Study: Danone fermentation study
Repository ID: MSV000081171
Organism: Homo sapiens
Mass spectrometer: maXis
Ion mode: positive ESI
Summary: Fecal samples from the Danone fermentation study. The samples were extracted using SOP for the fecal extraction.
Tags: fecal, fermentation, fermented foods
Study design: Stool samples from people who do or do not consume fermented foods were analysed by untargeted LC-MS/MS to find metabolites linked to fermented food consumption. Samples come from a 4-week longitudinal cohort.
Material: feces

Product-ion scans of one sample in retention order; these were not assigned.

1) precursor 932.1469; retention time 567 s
117.091,38
175.131,34
302.206,21
331.216,43
344.886,24
447.292,41
508.344,22
563.376,53
621.426,45
623.449,24
680.454,43
737.512,28
795.544,25
844.061,28
880.613,29
928.113,22
928.163,28
928.679,39
929.168,176
929.275,22
929.348,22
929.532,20
929.670,157
930.163,64
930.407,22
930.514,21
930.634,300
932.148,1000

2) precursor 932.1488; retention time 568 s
101.071,11
117.089,51
175.136,26
215.140,15
233.173,13
255.195,12
389.256,26
447.294,30
505.335,21
563.372,12
603.412,18
621.431,11
679.474,15
737.500,22
793.520,11
795.551,26
880.265,17
880.610,12
911.618,11
928.159,32
928.656,24
929.088,21
929.169,180
929.668,226
930.163,94
930.472,15
930.639,207
932.150,1000

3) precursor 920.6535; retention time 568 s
81.032,247
87.043,203
101.095,172
115.073,157
117.091,769
157.122,235
175.133,425
186.124,288
215.145,253
233.176,460
243.166,177
244.170,222
270.711,152
273.189,228
321.928,340
331.228,292
445.281,180
447.298,310
505.344,302
565.963,210
621.420,195
677.972,388
679.465,272
789.991,1000
853.580,225
916.622,347
917.127,447
917.625,205

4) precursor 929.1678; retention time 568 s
81.032,154
115.076,234
117.087,144
157.122,178
175.132,157
186.125,210
291.216,242
313.198,189
331.226,213
389.249,144
418.793,136
447.290,176
505.338,176
534.369,138
563.382,245
619.389,221
621.431,314
679.463,375
680.467,170
735.484,149
737.505,263
738.520,176
795.549,223
844.053,141
926.697,173
927.168,133
927.606,146
929.170,1000

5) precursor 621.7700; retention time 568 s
81.029,89
98.942,79
117.090,294
118.101,87
135.102,96
175.135,177
186.127,224
215.145,124
233.176,158
244.169,105
262.256,94
302.210,119
340.229,89
342.223,98
380.247,111
387.240,219
409.765,111
447.295,262
467.821,87
496.332,119
505.336,87
524.353,158
525.351,98
563.374,117
618.417,207
619.371,1000
619.436,288
619.526,431

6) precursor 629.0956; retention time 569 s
81.030,35
87.045,34
99.083,37
101.094,30
115.077,27
117.091,97
157.105,21
175.132,26
186.127,94
190.905,24
215.148,22
247.830,21
267.180,56
286.864,28
302.708,20
305.878,27
313.203,32
325.206,21
332.244,22
380.248,33
389.244,29
438.297,39
503.319,35
563.373,31
627.115,21
627.441,32
629.095,1000

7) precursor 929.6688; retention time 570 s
101.098,93
115.076,102
117.092,214
175.135,157
233.177,119
313.200,92
331.230,98
389.251,102
447.294,117
505.334,227
563.373,219
564.378,88
621.415,270
622.424,134
679.460,182
680.470,87
737.496,159
738.502,124
795.541,221
843.543,131
853.588,204
854.588,123
911.630,105
925.290,94
925.701,92
927.697,117
928.162,176
929.673,1000

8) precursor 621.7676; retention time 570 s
81.030,184
99.080,343
115.074,153
117.090,513
157.106,276
175.133,331
186.125,622
215.149,164
233.175,174
244.162,254
247.830,178
248.166,159
267.172,153
302.211,149
351.228,141
371.238,159
380.247,274
389.268,217
438.292,258
439.289,166
447.289,280
467.309,145
561.369,153
603.417,229
619.081,227
619.368,1000
619.449,284
619.528,536

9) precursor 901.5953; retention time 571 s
81.031,33
87.044,105
175.133,23
200.123,27
203.130,23
261.172,15
400.234,14
533.326,15
573.377,16
590.377,16
737.474,20
793.535,14
814.535,26
821.069,14
841.903,14
849.590,24
850.047,15
855.589,15
878.591,60
879.091,49
879.588,35
898.978,24
899.119,217
899.264,23
899.549,21
899.622,186
899.968,18
901.599,1000

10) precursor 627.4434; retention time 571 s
81.031,661
99.080,563
117.092,504
157.104,500
175.133,491
186.126,1000
215.146,712
233.171,415
247.830,576
273.184,462
286.860,335
305.869,491
306.209,394
331.207,365
380.243,381
389.256,297
438.290,407
447.291,843
448.290,297
467.305,390
495.325,309
503.318,343
505.330,403
563.381,822
611.413,305
621.420,792
621.774,369
625.513,360

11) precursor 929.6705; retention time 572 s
101.099,40
115.074,40
117.090,183
175.131,103
233.175,77
244.161,47
331.208,53
389.256,92
447.287,98
505.337,115
563.378,132
621.419,135
622.426,53
679.465,156
680.466,79
737.501,141
738.510,88
795.538,91
796.542,47
844.056,54
853.588,135
911.634,42
920.649,65
926.696,101
927.212,51
927.694,108
928.156,144
929.666,1000

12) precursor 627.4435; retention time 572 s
81.033,436
99.080,530
101.097,315
117.091,641
157.100,258
175.131,513
215.146,312
228.816,376
233.171,302
244.169,540
248.163,446
267.176,681
273.187,543
302.207,493
325.225,312
380.244,564
380.733,393
389.259,561
447.290,668
467.312,419
487.833,282
505.334,581
563.375,379
621.423,1000
622.419,460

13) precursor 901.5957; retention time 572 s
87.043,153
117.090,27
200.122,44
203.125,50
229.139,17
233.180,17
244.158,18
261.181,17
287.189,31
337.109,18
398.272,23
417.240,21
475.295,19
793.544,17
823.519,26
855.593,20
878.596,92
879.100,82
879.590,44
880.094,27
898.295,19
898.665,17
898.967,37
899.117,180
899.272,32
899.620,293
899.970,20
901.598,1000

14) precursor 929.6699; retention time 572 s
81.030,56
99.081,77
117.090,92
157.124,86
175.135,78
186.125,47
313.196,48
389.251,49
447.294,123
505.329,64
506.341,45
563.371,128
621.418,159
679.457,181
737.500,136
738.523,65
795.547,107
796.535,47
853.591,77
911.626,60
912.625,52
920.661,72
921.144,66
926.691,125
927.199,82
927.686,67
928.162,121
929.670,1000

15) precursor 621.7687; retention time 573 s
81.030,329
99.080,309
117.090,643
175.132,338
186.123,821
215.147,331
233.174,768
244.168,475
247.828,521
255.158,307
267.178,247
273.188,517
302.206,276
380.246,649
389.247,543
409.268,269
438.287,508
438.787,243
447.297,1000
448.287,344
496.829,320
505.339,550
525.854,289
563.378,313
618.748,521
619.362,777
619.435,271
619.527,665

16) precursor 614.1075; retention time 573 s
79.066,369
81.030,557
87.043,447
99.080,712
108.085,861
115.079,298
117.091,1000
137.106,819
166.129,515
175.131,718
176.138,223
186.123,524
215.153,307
224.179,217
233.174,799
259.850,227
273.184,346
291.216,521
367.281,272
369.259,223
389.258,223
429.279,220
447.294,223
505.333,256
611.377,372
611.485,233
611.888,375
612.395,324

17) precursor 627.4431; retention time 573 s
81.032,312
99.080,350
101.095,315
115.076,271
117.090,921
157.103,304
157.121,344
175.132,451
186.123,1000
215.144,681
233.174,460
244.166,414
247.831,783
248.166,418
267.177,770
273.188,427
305.874,383
306.207,344
363.917,323
371.236,294
380.245,348
389.251,499
409.269,259
447.293,582
467.313,381
563.376,532
621.413,822
627.446,387

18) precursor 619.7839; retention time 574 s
81.032,218
87.045,304
99.079,245
117.092,1000
175.131,446
186.127,362
215.141,212
228.819,236
233.173,228
247.831,592
248.164,241
267.176,367
273.190,340
331.212,243
342.219,162
380.247,315
389.248,318
409.269,327
409.769,166
438.286,487
438.791,201
447.293,521
487.323,218
496.330,284
505.334,306
506.353,160
563.371,182
573.362,178

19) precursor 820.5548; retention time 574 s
81.031,81
157.123,341
209.897,83
233.175,140
239.086,64
306.873,76
331.220,62
469.320,76
595.393,66
745.024,93
764.190,148
764.522,369
764.861,208
765.199,78
765.527,99
766.225,66
769.523,95
771.021,66
797.555,116
798.068,161
799.070,104
816.159,64
816.577,114
817.041,64
817.635,148
818.076,309
818.578,222
820.555,1000

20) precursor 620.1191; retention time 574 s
81.031,908
117.091,1000
137.112,338
157.119,355
175.136,653
186.124,395
215.145,522
233.171,570
244.169,741
247.830,526
253.858,386
267.178,837
331.228,412
380.243,548
389.251,1000
409.266,723
438.287,855
447.294,772
448.297,364
466.299,368
467.311,697
496.328,566
505.330,710
506.339,557
525.851,583
563.371,478
573.359,373
603.408,377

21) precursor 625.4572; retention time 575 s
81.031,444
99.080,348
117.090,546
175.134,561
186.125,319
215.143,361
233.171,368
244.166,351
247.829,731
248.168,578
267.177,679
273.189,620
313.198,279
380.250,375
380.748,331
389.250,1000
409.270,598
409.769,363
438.791,486
447.290,671
467.311,410
505.341,469
506.338,338
525.351,301
563.382,694
603.419,296
621.423,802
622.419,437

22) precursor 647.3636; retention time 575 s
254.957,56
337.104,1000
338.107,126
481.255,45
582.923,41
629.437,64
645.495,49
647.370,317

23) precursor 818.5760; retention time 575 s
99.080,447
100.083,127
117.090,157
157.121,370
177.118,157
207.131,170
305.180,130
337.103,150
365.133,130
457.299,133
500.133,127
703.560,127
747.482,127
764.517,333
765.197,310
769.021,133
797.539,140
798.554,140
808.537,127
814.533,327
814.961,287
815.043,854
815.569,1000
815.945,143
816.057,803
816.554,230
816.608,197
818.580,836

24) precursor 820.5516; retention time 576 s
81.033,36
99.080,31
117.064,29
157.123,81
158.130,28
175.143,30
177.118,38
206.143,59
233.177,50
264.183,36
283.919,29
293.203,40
293.705,38
603.422,29
764.186,49
764.521,80
764.857,72
765.854,50
776.534,42
797.564,93
798.044,61
817.052,29
817.595,45
818.076,365
818.477,31
818.578,263
818.686,33
820.555,1000

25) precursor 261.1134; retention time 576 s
117.960,778
202.069,556
202.869,695
215.897,778
221.903,778
223.061,750
228.895,806
229.892,639
230.864,445
235.900,445
237.127,1000
243.868,667

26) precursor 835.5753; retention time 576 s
87.045,197
117.091,66
157.103,83
157.121,84
229.143,67
235.166,113
247.827,70
291.224,64
293.705,72
302.209,69
337.105,90
409.263,72
445.298,69
663.544,66
664.569,127
677.448,107
782.793,84
783.202,119
783.528,179
784.231,102
795.544,98
831.617,127
831.835,69
833.097,138
833.598,200
833.643,228
834.059,95
835.580,1000

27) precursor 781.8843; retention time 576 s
87.045,580
99.081,490
101.072,299
117.089,713
212.149,312
247.827,318
257.160,274
380.253,312
417.190,299
475.290,357
495.341,439
496.838,274
505.345,350
554.366,331
583.395,427
775.581,299
778.555,656
779.544,1000
779.890,312
780.309,306
781.877,433

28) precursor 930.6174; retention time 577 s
87.043,161
99.079,95
117.091,77
175.134,124
233.178,59
302.206,122
389.263,84
447.294,127
505.334,115
563.378,139
621.418,153
679.460,124
680.475,52
737.502,151
738.492,52
795.547,94
797.548,55
853.575,81
854.589,64
907.615,77
908.633,97
911.606,64
926.705,71
927.189,108
927.702,90
928.150,306
928.647,323
930.624,1000

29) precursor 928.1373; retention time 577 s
87.044,502
99.080,235
117.088,213
175.134,571
244.167,157
273.175,172
302.208,349
331.207,216
389.257,222
447.300,392
505.336,274
563.372,317
564.378,345
621.417,569
622.429,300
679.458,686
680.451,216
737.503,521
738.503,278
795.549,722
853.603,278
854.581,179
907.622,343
908.125,455
911.640,246
912.632,192
924.002,226
928.150,1000

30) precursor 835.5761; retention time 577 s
99.080,88
115.076,46
117.092,95
147.080,48
175.132,54
186.124,71
217.176,46
233.172,91
242.150,44
313.193,48
316.213,39
325.210,41
337.101,39
505.341,50
525.326,49
664.527,44
782.868,89
783.193,141
783.526,95
783.877,43
784.200,43
785.107,47
831.579,51
833.098,85
833.448,60
833.611,257
833.816,47
835.575,1000

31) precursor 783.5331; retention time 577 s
87.043,104
115.077,72
117.090,111
157.121,73
175.130,54
186.123,94
273.185,45
380.249,38
410.271,39
467.302,38
496.329,64
622.431,40
706.451,37
737.515,58
776.223,67
779.505,41
779.551,70
780.534,55
781.207,178
781.535,165
781.629,42
781.792,40
781.876,275
783.535,1000

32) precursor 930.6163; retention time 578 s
87.043,103
115.076,44
117.090,50
157.105,37
157.122,57
175.133,44
233.175,35
244.165,34
447.296,46
505.336,49
563.377,60
621.420,84
680.462,35
737.504,73
738.510,34
795.547,66
796.547,43
853.577,74
854.596,34
907.622,50
908.114,39
908.623,38
911.632,35
920.647,50
926.167,35
928.144,302
928.648,370
930.624,1000

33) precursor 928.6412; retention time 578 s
81.031,158
87.043,275
115.075,173
117.092,190
175.130,151
203.130,246
389.256,221
447.292,258
503.319,139
505.331,252
563.382,400
621.418,240
679.462,216
680.455,158
737.503,388
738.508,213
795.539,255
796.553,144
853.592,295
854.591,145
907.611,388
908.116,557
911.631,133
924.014,138
925.662,253
926.156,159
926.684,306
928.641,1000

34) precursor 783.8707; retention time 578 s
81.031,62
87.045,95
99.079,70
115.078,85
229.141,60
233.172,104
316.214,72
322.201,88
389.249,60
563.378,73
679.468,65
704.979,57
735.498,51
776.874,62
780.224,61
780.445,61
780.494,53
780.585,54
781.196,195
781.532,275
781.684,60
781.883,262
782.222,280
783.876,1000

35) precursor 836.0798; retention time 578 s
87.043,67
101.098,65
115.074,48
117.093,67
175.133,93
206.144,56
215.141,51
279.186,56
291.221,57
311.305,74
337.108,102
371.244,49
447.297,62
467.310,43
664.526,77
737.505,38
757.029,46
782.847,41
783.200,93
783.527,198
783.871,106
784.571,41
826.101,51
833.109,149
833.603,233
834.093,121
834.551,50
836.079,1000

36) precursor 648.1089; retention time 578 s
117.095,60
175.129,43
233.175,57
267.179,42
337.103,1000
338.107,144
646.287,53
646.390,45
646.427,56
646.463,47
648.107,521

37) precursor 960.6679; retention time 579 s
99.079,55
102.077,34
115.072,53
117.092,75
175.132,70
233.175,41
244.169,33
291.208,33
388.325,39
390.261,37
447.318,35
679.460,48
737.509,43
792.604,135
793.490,43
793.607,44
795.561,35
872.574,37
873.082,36
931.116,39
931.629,37
938.163,37
957.187,59
957.320,33
957.663,101
958.189,211
958.697,249
960.660,1000

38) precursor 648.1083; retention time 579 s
115.077,71
117.090,111
244.169,47
286.865,60
337.103,916
338.112,121
409.270,63
447.293,54
496.328,65
644.453,48
644.954,37
646.452,72
648.108,1000

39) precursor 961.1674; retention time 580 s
117.092,69
175.136,23
302.210,20
390.255,20
447.291,42
504.328,21
563.380,34
564.384,23
603.408,30
621.418,23
679.449,48
735.487,29
737.490,24
911.667,26
937.654,19
957.165,27
957.332,19
957.651,62
958.112,30
958.188,174
958.543,20
958.689,149
959.017,24
959.092,27
959.196,122
959.527,26
959.657,443
961.167,1000

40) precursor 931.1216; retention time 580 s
81.032,21
87.043,102
117.091,13
145.089,22
175.135,21
203.127,30
341.199,13
417.237,12
447.290,13
621.411,13
679.463,28
796.566,12
853.565,12
907.617,49
908.121,74
908.622,46
909.121,25
911.630,15
926.670,13
927.695,17
928.143,301
928.646,292
929.151,224
931.122,1000

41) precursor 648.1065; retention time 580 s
99.079,21
117.091,85
118.096,21
175.132,27
186.122,75
233.178,31
247.835,49
255.152,26
267.175,20
273.187,29
337.106,456
338.114,59
389.249,23
389.276,22
409.265,25
447.290,24
467.809,28
505.336,28
545.372,23
621.413,21
645.493,27
646.142,19
646.425,38
648.107,1000

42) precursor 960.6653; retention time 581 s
117.091,21
175.134,17
233.172,15
291.224,17
313.190,13
387.239,13
505.356,18
545.390,15
563.366,19
621.414,22
679.450,32
680.452,13
735.483,13
737.499,25
738.504,23
795.542,33
854.596,21
872.576,16
873.089,34
879.605,16
911.629,29
930.627,16
931.613,13
957.176,76
957.682,49
958.188,195
958.696,136
960.670,1000

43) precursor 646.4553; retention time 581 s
87.044,184
99.079,180
115.075,219
117.092,465
175.134,262
186.128,471
215.146,361
244.167,293
247.831,387
267.181,385
273.186,168
325.221,156
331.210,205
337.103,1000
344.901,137
363.910,180
447.297,279
467.304,158
467.332,166
563.375,283
621.428,139
640.773,158
643.447,131
646.448,137

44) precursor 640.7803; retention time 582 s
87.045,327
99.078,274
115.075,350
117.089,1000
157.118,493
175.133,350
186.122,274
233.180,466
247.827,578
248.165,332
267.174,565
273.187,265
329.198,283
357.280,552
381.751,323
387.241,274
389.251,588
409.268,314
409.768,318
447.294,395
525.364,265
561.363,269
637.435,363
637.755,413
637.942,305
638.100,947
638.432,534
638.760,753

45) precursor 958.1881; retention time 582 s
81.031,158
99.080,113
101.075,84
115.078,108
117.090,105
157.122,113
175.135,120
191.104,86
255.154,86
483.350,94
505.335,101
561.357,172
563.379,221
619.398,156
621.419,238
622.422,84
679.464,139
735.489,127
737.503,297
738.500,105
795.545,125
853.566,122
872.576,135
873.084,197
911.649,147
950.168,86
955.734,142
958.186,1000

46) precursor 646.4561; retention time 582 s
81.031,274
87.043,155
99.080,189
117.090,292
175.134,267
186.123,249
233.172,198
244.165,222
247.158,173
247.831,399
248.166,147
267.180,353
273.185,241
286.859,256
305.872,218
325.221,204
337.104,1000
371.241,124
379.241,126
389.252,180
429.288,130
447.296,169
467.308,157
505.331,316
563.379,124
621.417,150
640.783,149
646.452,310

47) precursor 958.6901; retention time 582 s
81.030,106
99.079,168
101.094,100
117.091,198
157.124,109
175.132,226
233.179,141
331.221,130
389.248,249
447.295,117
563.371,225
564.394,108
621.423,310
679.464,202
735.481,109
737.493,295
738.510,106
795.540,291
796.559,117
853.597,127
854.580,97
873.634,105
911.628,208
912.643,99
956.208,196
956.720,99
957.175,163
958.690,1000

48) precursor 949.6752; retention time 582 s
99.081,301
115.075,203
117.090,833
159.138,162
175.132,502
233.177,578
235.162,171
244.168,299
273.188,251
331.228,143
360.760,216
418.300,167
447.295,203
503.330,149
563.379,193
621.418,398
679.466,314
737.505,143
795.538,169
853.585,268
922.635,149
945.128,171
945.169,212
945.643,797
946.141,1000
946.640,693
947.145,364
949.682,253

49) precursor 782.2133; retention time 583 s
87.046,352
99.082,157
101.096,186
206.140,265
215.149,177
215.160,206
296.194,157
344.905,226
371.242,175
380.247,148
389.248,312
409.261,239
438.283,265
467.306,237
496.330,157
505.338,352
563.378,217
679.460,254
737.503,206
779.523,193
779.563,327
780.220,186
780.574,215
780.641,292
782.222,1000

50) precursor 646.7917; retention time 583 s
81.031,322
99.081,206
101.094,125
117.091,397
175.132,236
186.125,179
215.145,284
233.174,221
244.165,142
247.830,338
248.167,172
267.178,260
273.186,137
286.858,127
291.216,122
305.872,147
325.219,166
337.105,1000
409.267,127
438.286,206
447.293,243
496.332,128
505.337,169
563.370,212
564.378,123
621.418,223
641.442,142
646.793,291

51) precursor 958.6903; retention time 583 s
99.080,132
115.073,98
117.091,194
175.130,105
233.171,86
331.213,74
360.754,59
371.242,62
389.255,163
505.344,86
563.379,148
564.375,68
621.417,214
622.415,120
679.456,211
737.496,151
795.543,247
796.543,99
853.580,132
854.578,60
911.624,226
912.634,66
915.127,67
955.686,145
956.628,65
956.704,87
957.179,252
958.688,1000
